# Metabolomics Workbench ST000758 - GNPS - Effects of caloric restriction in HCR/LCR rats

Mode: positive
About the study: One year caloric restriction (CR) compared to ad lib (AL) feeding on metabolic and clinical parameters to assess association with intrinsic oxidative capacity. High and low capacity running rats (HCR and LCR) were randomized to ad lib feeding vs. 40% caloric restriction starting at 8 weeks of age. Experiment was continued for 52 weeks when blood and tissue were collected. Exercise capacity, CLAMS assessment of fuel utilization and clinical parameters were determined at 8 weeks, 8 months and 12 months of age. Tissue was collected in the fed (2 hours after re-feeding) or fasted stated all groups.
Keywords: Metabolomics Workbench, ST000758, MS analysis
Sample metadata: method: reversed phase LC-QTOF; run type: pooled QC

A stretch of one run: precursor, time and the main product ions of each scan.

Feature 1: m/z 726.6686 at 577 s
s (>50%): 726.6578
m (10-50%): 453.3929 481.4267 691.6447
w (<10%): 88.1129 369.3518 383.3702 398.3894 399.3864 467.4109 495.4428 509.4630 537.4957 551.5043

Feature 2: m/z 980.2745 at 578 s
s (>50%): 980.2725
m (10-50%): 281.0515 355.0702 429.0883 503.1066
w (<10%): 221.0845 295.1033 299.0623 341.0184 369.1221 415.0366 963.2498 963.7240 977.1152

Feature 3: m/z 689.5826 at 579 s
s (>50%): 369.3508 689.5766
m (10-50%): 321.2415
w (<10%): 189.1614 205.1581 301.2119 303.2317 319.2230 320.2226 367.3276 367.3454 368.3382 370.3548 371.3698

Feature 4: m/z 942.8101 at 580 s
s (>50%): 605.5470 907.7706 942.8052
m (10-50%): 603.5297 625.5167 925.7789
w (<10%): 285.2220 287.2367 577.5172 579.5283 615.4933 623.5005 643.5308 651.5307

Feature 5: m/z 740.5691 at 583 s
s (>50%): 369.3518 740.5731
m (10-50%): 694.5590
w (<10%): 147.1184 161.1323 243.2083 301.2236 467.4161 481.4241 495.4391 509.4550 523.4730 663.5704 705.6198

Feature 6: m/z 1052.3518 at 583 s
s (>50%): 1052.3499
m (10-50%): 88.1128
w (<10%): 89.1170 102.1264 184.0722 185.0782 355.0722 369.3520 369.3669 414.2723 632.6080 1035.8298

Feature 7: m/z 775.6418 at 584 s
s (>50%): 88.1129 369.3507 370.3536 715.4474 740.6452 743.5945
m (10-50%): 59.0628 317.2068 463.2028 685.5524 740.6924 757.5528 757.7239 758.6377

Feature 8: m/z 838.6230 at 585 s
s (>50%): 838.6229
m (10-50%): 369.3495 761.5142
w (<10%): 533.7599 537.4840 551.4963 565.4776 565.5201 579.5347 773.5302 773.5610 779.6046 791.5533 821.7353

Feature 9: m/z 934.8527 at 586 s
s (>50%): 632.6313 916.8408
m (10-50%): 264.2666 369.3510 614.6203 899.7938
w (<10%): 59.0632 633.4951 881.7764 899.7128 917.7093 917.7604 917.7913 921.7733

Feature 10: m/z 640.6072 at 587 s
s (>50%): 367.3338
m (10-50%): 353.3442 367.3673 521.5271 623.5789
w (<10%): 187.1471 199.0707 241.0902 369.3574 381.3664 521.5403 563.5773 591.6334 605.4968

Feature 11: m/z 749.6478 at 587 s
s (>50%): 749.6489
m (10-50%): 369.3489 370.3543
w (<10%): 59.0624 135.1175 161.1344 303.2378 304.2289 367.3327 368.3358 383.3741 672.5770 714.6743 732.7403

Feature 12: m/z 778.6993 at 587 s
s (>50%): 778.6973
m (10-50%): 88.1132 743.6195
w (<10%): 221.0465 473.3326 479.3032 479.4092 481.4240 491.3416 505.4250 507.4410 521.4556 577.5149 761.6283

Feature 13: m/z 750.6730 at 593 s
s (>50%): 750.6736
m (10-50%): 88.1133
w (<10%): 151.1492 163.0776 369.3503 371.3695 397.3779 459.4518 647.5696 715.6788 715.7107 715.7791 733.7776 748.2246

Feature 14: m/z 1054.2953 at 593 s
s (>50%): 1054.2913
m (10-50%): 281.0519 355.0701 429.0889 503.1075
w (<10%): 221.0848 295.1036 299.0624 341.0188 369.1219 415.0372 577.1254 1037.2683 1050.9072

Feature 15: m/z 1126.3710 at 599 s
s (>50%): 1126.3702
m (10-50%): 88.1137 184.0744
w (<10%): 89.1182 219.1756 369.3527 467.3785 493.3911 577.5161 589.4840 797.6916 871.7332 1072.9521 1108.9996

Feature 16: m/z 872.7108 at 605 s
s (>50%): 574.4897 575.4956 576.5047 577.5096 598.4888 599.4948 855.7322
m (10-50%): 573.4815 597.4856 600.5029 601.5069 837.7217
w (<10%): 572.4755 578.5237

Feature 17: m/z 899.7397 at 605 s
s (>50%): 600.5038 601.5081 602.5125 882.7502
m (10-50%): 599.4988 603.5255 604.5262
w (<10%): 597.4870 598.4921 864.7336 879.7449 881.7585

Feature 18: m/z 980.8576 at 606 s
s (>50%): 980.8473
m (10-50%): 102.1283 963.7217
w (<10%): 291.2318 347.2581 369.3519 599.4911 599.5052 655.4920 663.5657 927.7846 945.8150 963.8094 977.7109

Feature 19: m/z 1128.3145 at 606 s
s (>50%): 1128.3069
m (10-50%): 355.0696 429.0878 503.1064 1111.2837
w (<10%): 221.0846 281.0513 295.1034 299.0616 341.0179 369.1217 415.0357 577.1237 1124.6742

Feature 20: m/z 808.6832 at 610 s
s (>50%): 369.3503 509.4551 535.4706 537.4874 549.4868
m (10-50%): 367.3358 563.5020 577.5175 647.5767
w (<10%): 184.0733 521.4549 523.4675 551.4987 791.6263

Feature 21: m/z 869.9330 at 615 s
s (>50%): 551.5040 575.4984
m (10-50%): 184.0711 313.2745 369.3368 580.5507 597.4789 599.0677 613.4822 782.5281 782.5668
w (<10%): 267.2059 597.5021

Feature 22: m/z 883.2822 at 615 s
s (>50%): 883.2769
m (10-50%): 578.8156 579.8224 580.8286 612.8931 878.7285
w (<10%): 577.8132 581.8350 598.4923 600.5038 610.8704 611.8726 611.8929 613.8923

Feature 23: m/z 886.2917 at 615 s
s (>50%): 581.8331 886.2919
m (10-50%): 613.8879
w (<10%): 563.5062 564.5071 565.5159 580.8312 582.8360 587.4993 612.5095 612.8901 614.8948 867.8239 868.7392

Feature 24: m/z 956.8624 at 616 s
s (>50%): 956.8572
m (10-50%): 102.1292 939.7607
w (<10%): 60.0836 291.2309 369.3513 631.5306 652.5923 655.4919

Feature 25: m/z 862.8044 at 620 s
s (>50%): 562.4877 563.4951 564.5051 565.5085 577.5073 589.5089 602.5209 603.5223
m (10-50%): 561.4844 575.4979 576.5046 588.5055 601.5179 845.7454

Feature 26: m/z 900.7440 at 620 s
s (>50%): 600.5059 601.5123 602.5216 603.5262 883.7634
m (10-50%): 576.5053 577.5120 578.5215 579.5246 599.4989 604.5372 605.5412 626.5196 627.5250

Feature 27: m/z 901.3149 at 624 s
s (>50%): 601.5161 602.5200
m (10-50%): 577.5147 578.5209 579.5237 580.5248 596.8542 603.5315 604.5365 626.5207 627.5235 883.7654 884.7717 901.3157

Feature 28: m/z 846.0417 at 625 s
s (>50%): 758.5683
m (10-50%): 184.0751 573.4802 575.5065 810.8643
w (<10%): 163.1093 243.0764 257.0925 369.3530

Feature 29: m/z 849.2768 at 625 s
s (>50%): 575.5023
m (10-50%): 549.4875 551.5026 552.5065 576.5070 577.5170
w (<10%): 239.2373 263.2372 313.2736 547.4715 550.4902 578.5217 603.5344 604.5363

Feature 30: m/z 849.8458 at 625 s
s (>50%): 552.5055 575.5021 576.5049
m (10-50%): 549.4878 550.4911 551.5029 577.5180 578.5211 604.5380
w (<10%): 263.2374 548.4746 603.5352 832.7449 847.0393

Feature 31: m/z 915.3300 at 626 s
s (>50%): 610.8699 611.8762 612.8824 915.3273
m (10-50%): 613.8884
w (<10%): 609.8647 614.8905 912.3871

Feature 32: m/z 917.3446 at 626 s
s (>50%): 612.8825 613.8890 917.3407
m (10-50%): 611.8784 614.8956
w (<10%): 610.9001 615.8953 914.3926

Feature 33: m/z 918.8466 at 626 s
s (>50%): 613.8888
m (10-50%): 612.8842 614.8945
w (<10%): 88.1139 611.8863 615.8990 918.8470

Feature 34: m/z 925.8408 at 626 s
s (>50%): 578.5201 603.5325 604.5363 626.5194 652.5351 908.7737
m (10-50%): 576.5038 577.5165 624.5042 625.5175 627.5322 628.5328 651.5317
w (<10%): 339.2887

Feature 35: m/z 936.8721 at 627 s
s (>50%): 918.8568
m (10-50%): 264.2681 591.5336 614.6172
w (<10%): 632.6276 637.5159 649.5236 651.5029 915.9056 919.7734

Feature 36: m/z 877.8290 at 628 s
s (>50%): 577.5085 578.5141 579.5221 580.5252 603.5224 604.5260
m (10-50%): 575.4985 576.5035 602.5196 860.7645
w (<10%): 601.5148 605.5374 842.7516 874.9729

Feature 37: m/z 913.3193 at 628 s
s (>50%): 913.3154
m (10-50%): 608.8572 609.8642 610.8701 611.8766 612.8822
w (<10%): 591.5322 607.8482 613.8856 614.8922 894.8560 910.3671

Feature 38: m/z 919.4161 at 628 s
s (>50%): 613.8873 614.8911
m (10-50%): 612.8845 615.8998
w (<10%): 611.9104 616.8970 916.3889

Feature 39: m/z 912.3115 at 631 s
s (>50%): 912.3112
m (10-50%): 607.8516 608.8587 609.8643 610.8692 611.8756
w (<10%): 591.5330 599.4997 601.5162 603.5311 606.8404 612.8851 613.8925 894.8491

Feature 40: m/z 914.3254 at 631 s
s (>50%): 914.3254
m (10-50%): 609.8647 610.8721 611.8778 612.8833
w (<10%): 608.8578 613.8866 614.8952 895.8618 911.3934

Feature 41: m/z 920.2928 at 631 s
s (>50%): 614.8934 615.8965
m (10-50%): 613.8892
w (<10%): 612.8827 616.8992

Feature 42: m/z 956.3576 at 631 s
s (>50%): 956.3585
w (<10%): 59.0620 88.1133 264.2564 369.2393 601.5085 634.6656 671.5002 920.8704 923.2738 923.3032 937.8711 938.9304 939.7818

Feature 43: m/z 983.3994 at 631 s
s (>50%): 983.3939
w (<10%): 88.1134 100.1113 281.0523 357.0667 369.3478 369.3653 965.7403 966.2723 966.7177

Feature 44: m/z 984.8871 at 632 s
s (>50%): 984.8853
m (10-50%): 102.1290
w (<10%): 88.1133 369.3517 370.3545 647.6462 949.8688 967.7823 967.8339 981.7219

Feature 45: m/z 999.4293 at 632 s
s (>50%): 999.4216
m (10-50%): 102.1276
w (<10%): 60.0838 88.1136 100.1155 103.1309 116.1447 353.2221 369.3484 600.5128 613.4283 613.8723 893.7435 939.7445

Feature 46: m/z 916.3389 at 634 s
s (>50%): 916.3368
m (10-50%): 611.8780 612.8847 613.8911
w (<10%): 601.5228 602.5206 610.8699 614.8972 615.5323 616.5364 617.5405 618.5543 619.5519 898.7933

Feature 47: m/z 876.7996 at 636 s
s (>50%): 577.5133 603.5289 876.7930
m (10-50%): 859.7695
w (<10%): 265.2521 339.2890 575.4997 575.6658 578.5244 579.0880 579.5262 601.5942 605.5414 873.9811

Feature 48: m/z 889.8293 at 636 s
s (>50%): 589.5137 590.5181 592.5334 602.5177
m (10-50%): 576.5017 578.5171 588.5027 591.5315 601.5146 604.5320 615.5291 616.5337 871.8600 872.7759

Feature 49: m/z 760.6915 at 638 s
s (>50%): 88.1134 760.6971
m (10-50%): 88.0769 184.0722
w (<10%): 185.0712

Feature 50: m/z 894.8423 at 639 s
s (>50%): 894.8403
m (10-50%): 88.1132 859.7089
w (<10%): 184.0693 369.3411 552.5183 577.3904 595.3890 817.6069 829.6652 847.6838 876.5742 877.6982 877.7162

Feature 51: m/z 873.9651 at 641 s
s (>50%): 575.5014 576.5015 576.5353 600.5060 786.5969 856.7536
m (10-50%): 573.5032 574.4874 574.5166 575.5413 577.5120 599.5092 601.5146 855.7312

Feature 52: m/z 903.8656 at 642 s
s (>50%): 602.5204 603.5322 604.5349 606.5510
m (10-50%): 576.5048 601.5169 605.5487 629.5479 630.5518 886.7906
w (<10%): 575.5013 577.5164 578.5206 900.9089

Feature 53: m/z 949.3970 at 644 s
s (>50%): 949.4009
m (10-50%): 612.8818 644.9392 645.9438
w (<10%): 102.1285 611.8675 613.8908 643.9365 646.9407 946.3501 946.3792

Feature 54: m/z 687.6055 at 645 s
s (>50%): 369.3463 383.3649
m (10-50%): 301.2212 369.3642 370.3431 636.3862 652.4311

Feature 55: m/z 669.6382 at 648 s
s (>50%): 370.3542 371.3582
m (10-50%): 369.3513 372.3632
w (<10%): 135.1173 136.1198 147.1180 149.1307 161.1318 176.1539 204.1861 244.2121 261.2522 301.2160

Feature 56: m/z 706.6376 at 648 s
s (>50%): 384.3689 385.3739 706.6362
m (10-50%): 369.3500 383.3683 689.6255
w (<10%): 161.1312 305.2413 370.3503 579.5402 671.5770 671.6951 689.4760 689.7184

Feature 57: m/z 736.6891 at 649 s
s (>50%): 88.1138 719.5744
m (10-50%): 369.3572 449.2935 579.5388 719.7563
w (<10%): 178.9954 370.3552 431.2812 683.5587 687.6911 701.5432 718.5963 719.7298

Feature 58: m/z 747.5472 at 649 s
s (>50%): 319.1938 369.3490 379.2151
m (10-50%): 337.2058
w (<10%): 135.1212 161.1278 175.1517 243.2156 247.2402 257.2285 261.2574 729.5984 729.7947 730.7482

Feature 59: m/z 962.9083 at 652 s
s (>50%): 962.9044
m (10-50%): 102.1288
w (<10%): 88.1130 927.8279 945.7981 959.6941 959.7734

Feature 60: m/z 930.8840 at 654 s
s (>50%): 603.5338 631.5660 633.5809
m (10-50%): 575.5024 601.5184 629.5504 657.5817 913.8181
w (<10%): 547.4724 577.5161 605.5481 659.5966 895.8123 927.8572

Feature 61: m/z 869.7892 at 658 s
s (>50%): 580.5361 581.5405 582.5432
m (10-50%): 579.5338
w (<10%): 867.0282

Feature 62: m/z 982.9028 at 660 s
s (>50%): 599.5013 685.6095
m (10-50%): 683.5975 687.6253 965.8479
w (<10%): 597.4811 601.5190 637.6003 659.5942 661.6096 709.6063 947.8328 965.7392 979.7097

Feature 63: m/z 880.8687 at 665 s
s (>50%): 579.5332 607.5645
m (10-50%): 551.5020 593.5482
w (<10%): 523.4709 635.5942 878.0005

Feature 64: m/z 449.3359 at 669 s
s (>50%): 59.0630 449.3396
w (<10%): 102.1328

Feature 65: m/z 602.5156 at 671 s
s (>50%): 88.1129 602.5103
w (<10%): 455.3502

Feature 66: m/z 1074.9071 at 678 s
s (>50%): 1074.9042
m (10-50%): 369.3492 997.7875 1027.8280
w (<10%): 237.1149 488.3852 489.3911 490.4023 775.5629 992.8646 1015.8159 1039.8625 1057.8556 1057.8878

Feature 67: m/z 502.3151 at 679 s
s (>50%): 88.1132 369.3518 502.3149
m (10-50%): 467.3983 485.3392
w (<10%): 57.0743 359.2051

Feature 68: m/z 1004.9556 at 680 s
s (>50%): 1004.9407
w (<10%): 59.0640 88.1135 369.3545

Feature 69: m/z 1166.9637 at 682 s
s (>50%): 429.3719
m (10-50%): 445.3661 1149.9434 1166.9706
w (<10%): 165.0881 369.3498 427.3555 427.3813 763.5759 763.6079 1101.8767 1131.9318 1132.0260

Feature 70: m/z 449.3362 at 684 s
s (>50%): 59.0631
m (10-50%): 350.2722
w (<10%): 102.1248 102.1337

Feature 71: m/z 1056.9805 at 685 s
s (>50%): 1056.9843
w (<10%): 88.1128 355.0710 356.0742 369.3506 391.2758 1040.1019 1040.1305

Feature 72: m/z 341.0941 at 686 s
s (>50%): 341.0906
w (<10%): 152.0626 221.0105 228.0899 229.0352 247.0576 281.2629

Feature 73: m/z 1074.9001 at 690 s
s (>50%): 529.4598 1074.9072
m (10-50%): 473.3971 545.4567
w (<10%): 161.0956 203.1063 217.1574 369.3523 773.5466 997.7649 997.7956 1027.8418 1039.8590 1057.8879

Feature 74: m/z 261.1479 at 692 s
s (>50%): 98.9757
m (10-50%): 88.1129 99.9784 140.0029 141.0048 158.9937 159.0325 160.0003 178.0104 201.0692
w (<10%): 140.9654 201.0175 201.1008 243.0709

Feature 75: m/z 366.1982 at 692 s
s (>50%): 88.1130 279.0929
m (10-50%): 201.0453 366.1935
w (<10%): 102.1275 219.0595 277.2358 295.2251 313.2341 331.2380 349.1889 349.2636 349.2952 349.3393

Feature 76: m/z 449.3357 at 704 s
s (>50%): 59.0627
m (10-50%): 102.1278
w (<10%): 59.0846 88.1147 101.0605

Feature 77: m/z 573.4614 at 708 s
s (>50%): 573.4691
m (10-50%): 59.0632 537.2054
w (<10%): 182.1910 314.2800 356.2836 471.1814

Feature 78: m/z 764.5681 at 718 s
s (>50%): 764.5743
m (10-50%): 102.1279 579.5338
w (<10%): 88.1136 184.0729 369.3574 616.1849 617.1717 704.1543 704.5205 729.3942 729.7973 747.8125 762.1652

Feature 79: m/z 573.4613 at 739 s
s (>50%): 573.4609
m (10-50%): 59.0628
w (<10%): 88.1125 182.1916 183.1942 370.3493 415.2753 453.1770 471.1923 513.1813 513.2230 538.4928

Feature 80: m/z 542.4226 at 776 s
s (>50%): 507.3356 542.4233
m (10-50%): 225.0046 369.3490 525.3476 525.4010
w (<10%): 88.1124 177.1111 235.0253 240.9989 243.0181 253.0372 495.3017 524.3671

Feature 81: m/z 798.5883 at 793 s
s (>50%): 391.2840
m (10-50%): 149.0229 798.5890
w (<10%): 113.1325 167.0346 261.1496 279.1588 408.3104 780.5395

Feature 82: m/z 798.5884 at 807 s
s (>50%): 391.2841
m (10-50%): 149.0233 798.5817
w (<10%): 113.1326 167.0343 261.1485 279.1587 408.3120 780.5514

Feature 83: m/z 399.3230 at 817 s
s (>50%): 338.9677 399.3229
m (10-50%): 256.9640 356.9785 381.3145
w (<10%): 88.1136 173.0971 180.9771 199.0697 274.9736 296.2957 299.1605 339.1520 382.3669

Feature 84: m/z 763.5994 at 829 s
s (>50%): 763.6016
m (10-50%): 184.0727 616.1753
w (<10%): 185.0766 746.5366

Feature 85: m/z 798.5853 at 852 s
s (>50%): 391.2838
m (10-50%): 149.0230 798.5879
w (<10%): 113.1331 167.0332 261.1462 279.1602 408.3061 738.3900 780.5510

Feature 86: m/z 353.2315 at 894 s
s (>50%): 353.2302
w (<10%): 59.0622 86.1005 91.0558 102.1324 178.9957 232.9201 250.9348 262.0920 280.0948 292.9801 292.9986 293.0697 336.2765

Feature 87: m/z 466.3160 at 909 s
s (>50%): 88.1137 466.3127
m (10-50%): 317.9453 345.0198
w (<10%): 73.0103 74.0968 75.1011 102.1301 257.0265 285.9472 346.0175 431.0809 449.1143

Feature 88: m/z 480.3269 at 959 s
s (>50%): 88.1132
m (10-50%): 89.1161 480.3307
w (<10%): 90.1199 102.1279 223.0636 281.0528 297.0822 372.9695 372.9883 445.3446 445.3629 463.1295 463.3740

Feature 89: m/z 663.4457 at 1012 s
s (>50%): 663.4492
m (10-50%): 495.2631 551.3253 607.3880
w (<10%): 102.1273 273.1662 439.2039 562.3986 576.4194 603.1891 603.2329

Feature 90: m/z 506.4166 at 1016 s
s (>50%): 116.1438 506.4174
m (10-50%): 88.1130
w (<10%): 102.1278 207.0855

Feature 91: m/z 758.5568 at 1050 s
s (>50%): 758.5656
m (10-50%): 184.0727
w (<10%): 124.9995 281.0521 341.0191 355.0689 429.0869 503.1087
